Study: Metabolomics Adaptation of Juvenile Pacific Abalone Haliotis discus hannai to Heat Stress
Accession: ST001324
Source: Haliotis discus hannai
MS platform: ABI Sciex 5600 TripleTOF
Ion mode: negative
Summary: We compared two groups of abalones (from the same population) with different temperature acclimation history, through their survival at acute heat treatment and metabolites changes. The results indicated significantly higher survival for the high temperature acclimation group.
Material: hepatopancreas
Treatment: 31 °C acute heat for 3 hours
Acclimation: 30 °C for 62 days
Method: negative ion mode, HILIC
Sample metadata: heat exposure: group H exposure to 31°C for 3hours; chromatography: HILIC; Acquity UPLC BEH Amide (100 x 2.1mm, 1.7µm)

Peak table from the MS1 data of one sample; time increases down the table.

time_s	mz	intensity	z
143	236.126	5.9e3	-
143	365.215	4.0e3	-
143	784.555	3.4e3	-
143	303.232	3.0e3	-
143	324.081	2.9e3	-
143	138.996	2.5e3	-
143	247.016	2.3e3	-
143	226.031	2.1e3	-
144	758.540	1.4e4	-
144	168.041	6.2e3	-
144	182.057	3.1e3	-
144	116.055	2.8e3	-
144	154.954	1.6e3	-
144	367.231	8.8e3	1
144	171.112	3.4e3	-
144	557.317	2.8e3	-
144	188.100	1.8e3	-
145	196.038	8.7e3	-
145	204.098	6.9e3	-
145	240.076	5.3e3	-
145	100.044	1.9e3	-
146	529.284	7.7e3	-
146	355.268	3.8e3	1
146	432.267	2.9e3	-
146	455.265	2.9e3	-
147	202.130	3.3e3	-
147	266.137	2.1e3	-
147	607.288	1.2e4	1
147	989.591	1.1e4	-
147	644.284	7.5e3	-
147	583.228	7.1e3	-
147	629.272	5.5e3	-
147	568.281	5.0e3	-
147	634.345	4.4e3	-
147	541.262	4.3e3	-
147	632.220	4.0e3	-
147	497.312	3.3e3	-
147	172.116	2.2e3	-
147	521.249	2.0e3	-
147	616.294	1.9e3	-
147	786.537	1.7e3	-
148	403.061	1.4e4	-
148	136.947	1.2e4	-
148	505.281	1.2e4	-
148	622.302	1.1e4	1
148	250.985	8.0e3	-
148	827.344	8.0e3	-
148	329.249	7.8e3	-
148	482.039	6.2e3	-
148	250.157	4.8e3	-
148	507.300	4.5e3	-
148	493.258	4.3e3	-
148	773.462	4.1e3	-
148	481.800	3.8e3	-
148	508.229	3.2e3	-
148	249.987	2.9e3	-
148	571.224	2.3e3	-
148	544.206	2.2e3	-
148	589.239	1.8e3	-
148	546.206	1.6e3	-
148	146.031	1.6e3	-
148	422.970	1.5e3	-
149	151.068	1.0e4	-
149	113.030	8.2e3	-
149	223.038	4.5e3	-
149	577.344	3.2e3	-
149	689.266	2.3e3	-
149	365.020	2.2e3	1
149	602.306	2.0e3	-
149	516.166	1.8e3	-
149	542.259	1.8e3	-
149	291.058	1.8e3	-
149	674.513	1.7e3	-
149	653.317	1.6e3	-
149	338.888	1.6e3	-
149	414.144	1.6e3	-
149	592.322	1.6e3	-
149	758.286	1.5e3	1
149	784.521	1.5e3	-
149	180.005	1.5e3	-
149	565.274	7.8e3	1
149	288.068	7.7e3	-
149	648.495	6.6e3	1
149	621.268	4.9e3	-
149	352.153	4.8e3	-
149	567.291	4.1e3	-
149	555.312	3.2e3	-
149	579.272	2.6e3	-
149	349.219	2.4e3	-
149	391.303	2.3e3	-
149	532.390	2.0e3	-
149	347.204	1.8e3	-
149	764.326	1.7e3	1
149	198.097	1.7e3	-
149	286.197	1.6e3	-
149	185.091	1.6e3	-
150	443.309	7.4e3	-
150	481.279	4.8e3	-
150	560.366	4.0e3	1
150	188.102	2.5e3	-
150	129.061	2.3e3	-
150	634.480	1.7e3	-
151	337.139	4.3e3	-
151	307.278	3.2e3	-
151	190.027	3.2e3	-
151	331.281	2.8e3	-
152	397.110	5.0e3	-
152	107.041	3.9e3	-
152	305.263	3.5e3	-
152	620.462	3.1e3	-
152	295.279	2.9e3	-
152	137.034	2.4e3	-
152	556.330	2.2e3	-
152	89.028	1.9e3	-
152	738.531	1.8e3	1
152	528.301	7.8e3	1
152	397.113	7.3e3	-
152	336.122	7.3e3	-
152	554.316	4.8e3	-
152	506.374	3.1e3	-
152	535.284	1.6e3	-
153	229.094	1.4e4	-
153	273.123	8.4e3	-
153	460.260	2.8e3	-
153	380.373	1.6e3	-
154	526.284	9.3e3	1
154	265.058	8.8e3	-
154	309.101	7.0e3	1
154	271.089	6.2e3	-
154	495.143	5.9e3	-
154	167.043	5.6e3	-
154	455.262	4.3e3	-
154	158.125	3.8e3	-
154	299.052	3.5e3	1
154	668.446	3.4e3	-
154	404.058	3.4e3	-
154	163.069	3.3e3	-
154	512.382	3.2e3	-
154	116.055	3.0e3	-
154	504.358	3.0e3	-
154	772.385	2.9e3	-
154	269.264	2.9e3	-
154	289.156	2.3e3	-
154	710.501	2.0e3	-
154	412.128	1.7e3	-
154	193.033	1.6e3	-
154	341.049	1.5e3	-
155	369.078	1.5e4	-
155	382.074	1.0e4	1
155	471.307	8.4e3	-
155	329.250	7.9e3	-
155	140.042	7.7e3	-
155	149.053	6.5e3	-
155	323.004	5.6e3	-
155	525.114	5.5e3	-
155	194.058	5.0e3	-
155	182.055	5.0e3	-
155	642.428	5.0e3	1
155	440.119	3.8e3	-
155	770.370	3.6e3	-
155	615.286	3.4e3	-
155	142.058	3.2e3	-
155	132.036	2.6e3	-
155	326.084	2.6e3	-
155	401.322	2.5e3	-
155	385.075	2.5e3	-
155	147.074	2.4e3	-
155	202.118	2.3e3	-
155	664.414	2.1e3	-
155	84.013	1.6e3	-
155	571.315	1.5e3	-
155	369.081	1.2e4	-
155	581.274	1.1e4	1
155	301.035	9.3e3	-
155	619.251	8.5e3	1
155	458.371	5.6e3	1
155	566.278	4.8e3	-
155	330.254	4.2e3	-
155	239.072	2.7e3	-
155	484.137	2.5e3	-
155	168.987	2.4e3	-
155	333.111	2.4e3	-
155	666.437	2.2e3	-
155	317.008	1.6e3	-
156	565.275	5.9e3	-
156	150.001	4.6e3	-
156	354.355	2.9e3	-
156	277.019	2.3e3	-
156	398.347	2.3e3	-
156	431.155	1.5e3	-
156	275.214	1.3e4	1
156	253.230	6.8e3	1
156	343.098	6.4e3	-
156	434.325	4.4e3	-
156	512.378	2.0e3	-
156	675.303	1.6e3	1
156	578.359	1.6e3	-
157	257.951	1.2e4	-
157	178.072	4.4e3	-
157	273.947	3.6e3	-
